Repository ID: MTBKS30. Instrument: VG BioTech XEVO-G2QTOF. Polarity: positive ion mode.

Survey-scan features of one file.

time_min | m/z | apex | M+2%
0.43 | 97.970 | 2.4e1 | -
0.83 | 122.923 | 1.7e3 | -
0.84 | 124.921 | 2.4e2 | -
0.96 | 383.067 | 1.4e2 | -
0.97 | 381.078 | 1.7e3 | -
1.23 | 68.998 | 1.7e2 | -
1.26 | 129.016 | 6.3e1 | -
1.37 | 162.019 | 1.7e2 | -
1.37 | 233.061 | 1.5e2 | -
1.37 | 76.024 | 8.6e1 | -
1.39 | 116.017 | 5.8e1 | -
1.39 | 308.090 | 3.9e2 | -
1.40 | 76.019 | 1.1e2 | -
1.46 | 129.017 | 5.8e1 | -
1.48 | 68.998 | 2.8e2 | -
1.54 | 69.001 | 4.5e1 | -
1.88 | 86.097 | 3.2e2 | -
1.88 | 132.102 | 9.5e1 | -
1.96 | 145.075 | 9.9e1 | -
2.11 | 605.228 | 1.5e2 | -
2.14 | 163.041 | 9.5e1 | -
2.16 | 163.035 | 1.2e2 | -
2.20 | 72.082 | 1.5e2 | -
2.21 | 145.028 | 3.2e2 | -
2.21 | 89.039 | 1.5e2 | -
2.21 | 164.042 | 1.1e2 | -
2.22 | 251.140 | 1.5e3 | -
2.22 | 234.114 | 1.6e2 | -
2.22 | 234.109 | 1.8e2 | -
2.22 | 117.035 | 1.7e2 | -
2.22 | 163.038 | 1.5e3 | -
2.22 | 135.043 | 3.6e2 | -
2.23 | 117.031 | 1.9e2 | -
2.23 | 89.040 | 1.1e2 | -
2.23 | 89.107 | 3.8e2 | -
2.27 | 166.086 | 4.0e2 | -
2.27 | 120.080 | 1.6e3 | -
2.28 | 103.054 | 1.4e2 | -
2.29 | 121.079 | 9.1e1 | -
2.42 | 251.139 | 1.7e3 | -
2.42 | 145.029 | 5.9e2 | -
2.42 | 234.113 | 4.6e2 | -
2.42 | 115.089 | 4.2e1 | -
2.43 | 163.039 | 2.2e3 | -
2.43 | 135.042 | 4.2e2 | -
2.43 | 89.107 | 2.5e2 | -
2.43 | 72.080 | 2.2e2 | -
2.43 | 136.049 | 7.1e1 | -
2.43 | 117.033 | 4.1e2 | -
2.43 | 135.046 | 3.3e2 | -
2.43 | 89.039 | 1.0e2 | -
2.43 | 107.050 | 9.5e1 | -
2.46 | 72.080 | 9.5e1 | -
2.46 | 89.111 | 8.9e1 | -
2.68 | 145.028 | 5.9e2 | -
2.69 | 89.105 | 8.3e1 | -
2.69 | 72.080 | 4.4e1 | -
2.72 | 178.062 | 8.4e1 | -
2.76 | 709.195 | 8.4e1 | -
2.76 | 499.126 | 1.2e2 | -
2.76 | 447.112 | 5.6e1 | -
2.81 | 146.058 | 3.2e2 | -
2.81 | 144.082 | 8.5e1 | -
2.85 | 163.038 | 4.6e2 | -
2.87 | 265.155 | 5.4e2 | -
2.87 | 89.038 | 4.1e1 | -
2.88 | 177.053 | 6.1e2 | -
2.88 | 145.028 | 3.8e2 | -
2.90 | 117.035 | 1.5e2 | -
3.03 | 163.040 | 1.6e2 | -
3.06 | 89.038 | 9.1e2 | -
3.06 | 79.055 | 1.2e2 | -
3.06 | 77.039 | 6.5e1 | -
3.07 | 163.038 | 5.1e3 | 1
3.07 | 145.028 | 2.1e3 | -
3.07 | 117.033 | 1.0e3 | -
3.07 | 107.047 | 1.4e2 | -
3.10 | 135.044 | 1.4e3 | -
3.10 | 146.030 | 1.7e2 | -
3.10 | 107.051 | 1.2e2 | -
3.11 | 90.040 | 7.0e1 | -
3.12 | 164.047 | 2.5e2 | -
3.12 | 136.043 | 6.9e1 | -
3.12 | 89.041 | 2.6e2 | -
3.12 | 118.040 | 4.5e1 | -
3.13 | 79.053 | 4.4e1 | -
3.40 | 117.034 | 3.6e2 | -
3.40 | 89.038 | 2.2e2 | -
3.40 | 164.045 | 1.1e2 | -
3.41 | 163.038 | 1.1e3 | -
3.45 | 112.075 | 2.5e2 | -
3.45 | 240.159 | 1.2e3 | -
3.45 | 96.080 | 1.6e2 | -
3.45 | 140.109 | 3.9e2 | -
3.53 | 235.179 | 1.8e3 | -
3.53 | 86.096 | 1.1e3 | -
3.53 | 236.186 | 3.0e2 | -
3.63 | 803.215 | 5.0e1 | -
3.68 | 933.257 | 1.4e2 | -
3.69 | 933.281 | 1.2e2 | -
3.70 | 834.268 | 7.7e1 | -
3.70 | 933.232 | 1.2e2 | -
3.70 | 852.288 | 3.8e1 | -
3.72 | 179.047 | 3.9e1 | -
3.72 | 787.208 | 1.1e2 | -
3.73 | 916.244 | 6.5e2 | -
3.73 | 836.321 | 2.2e1 | -
3.78 | 124.112 | 6.0e2 | -
3.78 | 224.164 | 1.8e3 | -
3.78 | 93.069 | 2.2e2 | -
3.88 | 630.222 | 3.0e1 | -
3.91 | 303.051 | 4.5e2 | -
3.93 | 304.059 | 9.2e1 | -
3.98 | 145.028 | 4.7e1 | -
4.07 | 137.023 | 7.4e1 | -
4.08 | 303.051 | 1.9e3 | -
4.11 | 287.055 | 8.1e3 | -
4.11 | 449.107 | 1.8e3 | -
4.11 | 153.017 | 1.2e2 | -
4.13 | 451.113 | 7.7e1 | -
4.13 | 286.039 | 5.1e1 | -
4.14 | 450.126 | 2.7e2 | -
4.14 | 153.022 | 7.8e1 | -
4.15 | 450.096 | 1.6e2 | -
4.16 | 450.102 | 1.5e2 | -
4.16 | 289.061 | 1.4e2 | -
4.16 | 153.015 | 3.3e1 | -
4.19 | 449.099 | 1.8e2 | -
4.21 | 449.124 | 5.6e1 | -
4.22 | 288.066 | 2.5e1 | -
4.31 | 609.163 | 3.2e2 | -
4.35 | 133.102 | 1.2e2 | -
4.65 | 632.221 | 3.5e2 | -
4.65 | 493.188 | 2.9e1 | -
4.65 | 633.216 | 1.8e2 | -
4.71 | 819.309 | 1.3e2 | -
4.71 | 821.282 | 4.5e1 | -
4.74 | 819.279 | 2.3e2 | -
4.74 | 818.284 | 9.4e2 | -
4.74 | 689.254 | 1.6e2 | -
4.74 | 671.218 | 5.3e1 | -
4.75 | 671.244 | 1.1e2 | -
4.75 | 493.184 | 9.0e1 | -
4.77 | 122.026 | 1.7e2 | -
4.78 | 527.191 | 1.9e2 | -
4.80 | 145.058 | 3.0e2 | -
4.80 | 687.219 | 1.8e2 | -
4.81 | 179.047 | 1.1e2 | -
4.82 | 834.275 | 2.6e3 | -
4.82 | 835.301 | 3.5e2 | -
4.82 | 836.279 | 4.6e2 | -
4.82 | 274.100 | 2.9e2 | -
4.82 | 162.024 | 5.7e1 | -
4.83 | 145.064 | 2.1e2 | -
4.90 | 777.246 | 4.3e2 | -
4.91 | 778.254 | 9.6e1 | -
4.95 | 836.296 | 4.5e1 | -
4.96 | 835.281 | 1.6e2 | -
4.97 | 834.285 | 1.8e2 | -
5.12 | 493.184 | 7.7e1 | -
5.15 | 512.203 | 4.2e1 | -
5.24 | 761.260 | 1.8e3 | 14
5.24 | 632.207 | 1.3e2 | -
5.25 | 122.026 | 9.9e1 | -
5.26 | 493.181 | 6.4e1 | -
5.26 | 511.195 | 5.6e1 | -
5.34 | 591.153 | 4.2e2 | -
5.34 | 475.172 | 1.4e2 | -
5.35 | 451.171 | 6.7e1 | -
5.37 | 591.176 | 9.2e1 | -
5.52 | 527.152 | 2.1e1 | -
5.52 | 481.182 | 1.3e2 | -
5.53 | 528.195 | 3.8e2 | -
5.53 | 499.193 | 6.1e1 | -
5.54 | 481.196 | 9.0e1 | -
5.55 | 527.193 | 8.2e2 | -
5.56 | 485.174 | 4.5e1 | -
5.56 | 482.190 | 4.1e1 | -
5.58 | 527.210 | 2.7e2 | -
5.67 | 511.194 | 9.1e1 | -
5.72 | 529.213 | 6.4e1 | -
5.72 | 529.187 | 3.6e1 | -
5.72 | 493.183 | 7.8e1 | -
5.79 | 597.213 | 1.4e2 | -
5.79 | 598.193 | 1.1e2 | -
5.79 | 598.203 | 6.3e1 | -
5.80 | 597.233 | 8.4e1 | -
5.81 | 598.217 | 7.5e1 | -
5.84 | 609.168 | 2.9e2 | -
5.85 | 511.201 | 9.9e1 | -
5.85 | 485.197 | 4.1e1 | -
5.87 | 493.182 | 3.4e2 | -
5.87 | 465.191 | 1.7e2 | -
5.88 | 483.202 | 1.2e3 | -
5.88 | 609.170 | 6.9e2 | -
5.88 | 493.200 | 1.5e2 | -
5.88 | 466.198 | 1.2e2 | -
5.89 | 494.186 | 9.1e1 | -
5.92 | 611.160 | 6.1e1 | -
5.92 | 591.170 | 5.4e1 | -
5.95 | 493.185 | 4.1e1 | -
5.95 | 465.196 | 5.8e1 | -
5.96 | 511.189 | 7.8e1 | -
5.96 | 609.153 | 1.3e2 | -
6.01 | 492.187 | 7.4e1 | -
6.02 | 491.170 | 3.2e2 | -
6.02 | 463.175 | 6.3e1 | -
6.16 | 400.359 | 3.5e2 | -
6.35 | 509.182 | 2.6e2 | -
6.60 | 187.075 | 8.2e1 | -
6.61 | 493.187 | 3.3e2 | -
6.62 | 493.178 | 2.2e2 | -
7.70 | 475.180 | 2.1e2 | -
7.71 | 511.195 | 9.8e2 | -
7.71 | 253.082 | 2.6e1 | -
7.72 | 494.198 | 1.9e2 | -
10.89 | 109.101 | 2.5e1 | -
10.90 | 109.098 | 2.2e1 | -
11.23 | 93.068 | 6.1e1 | -
11.30 | 124.110 | 1.1e2 | -
11.33 | 224.158 | 2.6e2 | -
11.35 | 124.113 | 1.4e2 | -
11.36 | 224.164 | 4.0e2 | -
11.41 | 225.167 | 4.1e1 | -
11.45 | 124.112 | 1.1e2 | -
11.60 | 224.160 | 1.6e2 | -
11.69 | 124.112 | 8.8e1 | -
11.69 | 124.105 | 6.7e1 | -
11.70 | 224.163 | 2.1e2 | -
11.79 | 124.116 | 4.0e1 | -
11.87 | 338.343 | 4.1e2 | -
12.04 | 124.112 | 7.8e1 | -
12.40 | 224.164 | 2.3e2 | -
12.53 | 124.114 | 1.0e2 | -
12.59 | 224.167 | 2.9e2 | -
13.08 | 141.959 | 2.2e1 | -
13.25 | 97.968 | 5.8e1 | -
13.76 | 97.971 | 3.6e1 | -
14.88 | 97.967 | 4.7e1 | -
14.92 | 97.973 | 2.9e1 | -
